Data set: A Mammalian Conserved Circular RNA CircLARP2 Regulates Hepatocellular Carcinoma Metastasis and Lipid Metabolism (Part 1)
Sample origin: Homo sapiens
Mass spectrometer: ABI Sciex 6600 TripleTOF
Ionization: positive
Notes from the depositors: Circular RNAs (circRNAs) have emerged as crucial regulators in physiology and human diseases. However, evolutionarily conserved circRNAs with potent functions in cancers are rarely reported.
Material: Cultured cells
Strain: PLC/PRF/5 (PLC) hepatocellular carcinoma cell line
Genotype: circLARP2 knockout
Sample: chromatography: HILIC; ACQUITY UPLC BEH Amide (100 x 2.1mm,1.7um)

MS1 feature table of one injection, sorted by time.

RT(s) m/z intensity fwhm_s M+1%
808 614.6221 5.8e6 8 42
808 794.6849 4.9e6 9 53
808 578.5860 4.1e6 7 43
808 904.7149 3.7e6 10 58
808 653.5470 2.2e6 17 -
809 593.5969 9.1e6 7 42
809 944.7083 6.8e6 8 56
809 924.7427 3.6e6 8 59
809 678.5483 3.4e6 10 -
809 1153.8282 3.4e6 6 67
809 830.6935 3.2e6 12 72
811 878.6979 2.1e7 11 61
811 808.6614 1.6e7 6 50
811 824.6463 1.3e7 9 58
811 666.6380 1.1e7 7 47
811 786.6800 7.5e6 7 -
811 874.6645 5.7e6 8 53
811 606.6173 3.5e6 7 48
811 900.6802 2.8e6 11 -
811 1363.8785 2.2e6 8 87
812 648.6275 1.6e7 9 51
812 832.2388 1.6e7 6 79
812 688.6200 1.1e7 7 46
812 918.6932 9.9e6 9 58
812 805.6759 3.2e6 11 -
812 678.6487 2.0e6 7 -
812 683.5573 1.9e6 6 -
813 672.5671 4.7e6 7 57
813 1290.2001 3.4e6 5 82
813 695.5589 2.0e6 9 50
814 679.5590 2.9e6 4 48
814 844.6544 2.3e6 4 46
814 679.6730 1.9e6 7 57
815 598.5909 1.5e7 7 42
815 847.6811 8.5e6 8 78
815 640.6221 4.1e6 8 59
815 644.6319 3.2e6 7 44
815 802.5740 3.0e6 7 45
816 806.6846 6.5e6 7 57
816 824.6849 4.2e6 9 48
816 669.5416 1.6e7 8 48
816 250.2524 6.6e6 9 18
816 664.5860 2.9e6 7 61
816 732.5883 2.9e6 10 49
816 685.5151 2.4e6 7 53
817 780.5862 7.5e6 10 51
818 630.5782 2.2e7 8 44
818 608.5963 1.3e7 7 47
818 572.5754 6.3e6 7 43
818 639.5906 2.1e6 8 -
818 1375.8776 1.9e6 7 69
819 679.5852 1.1e7 6 43
819 702.6604 3.8e6 7 48
819 1022.7457 1.3e7 6 64
819 836.6355 6.0e6 6 48
819 1618.3379 1.9e6 4 87
820 982.7534 8.0e6 6 63
820 866.6593 6.8e6 13 -
820 620.5960 2.5e6 6 46
820 670.6090 2.3e6 12 55
820 1213.8239 2.2e6 6 90
821 618.6168 3.1e7 6 44
821 676.5494 2.9e7 4 44
821 830.7089 1.5e7 6 52
821 668.6535 1.5e7 6 50
821 1000.7640 1.5e7 6 63
821 658.6481 9.0e6 6 47
821 642.6171 8.5e6 6 45
821 808.6195 5.9e6 6 57
821 1208.0000 5.2e6 4 85
821 600.6064 4.2e6 6 49
821 682.6103 4.2e6 6 56
821 1201.8245 4.2e6 4 54
821 890.6981 4.0e6 7 55
821 669.4474 3.9e6 5 55
821 772.6564 3.4e6 9 50
821 825.6830 3.0e6 6 -
821 660.6272 3.0e6 6 46
821 596.5966 2.7e6 6 44
821 601.5159 2.5e6 11 -
821 1064.7170 2.3e6 4 64
822 631.4917 2.9e7 6 43
822 1158.0578 3.5e6 5 66
822 1234.0154 3.1e6 4 -
822 508.5441 2.0e6 6 43
823 393.2260 3.2e6 6 29
823 1058.7014 2.6e6 5 73
823 1179.8425 2.1e6 5 -
824 803.7003 2.7e7 7 50
824 614.6221 2.7e7 6 41
824 650.6427 1.9e7 7 50
824 892.6737 1.5e7 9 53
824 863.6950 1.5e7 8 58
824 563.5385 1.1e7 5 35
824 537.5229 9.3e6 5 33
824 794.6837 8.5e6 6 57
824 1019.8056 6.8e6 6 59
824 1174.0536 4.8e6 4 -
824 282.2784 4.6e6 8 -
824 1012.7039 4.6e6 7 77
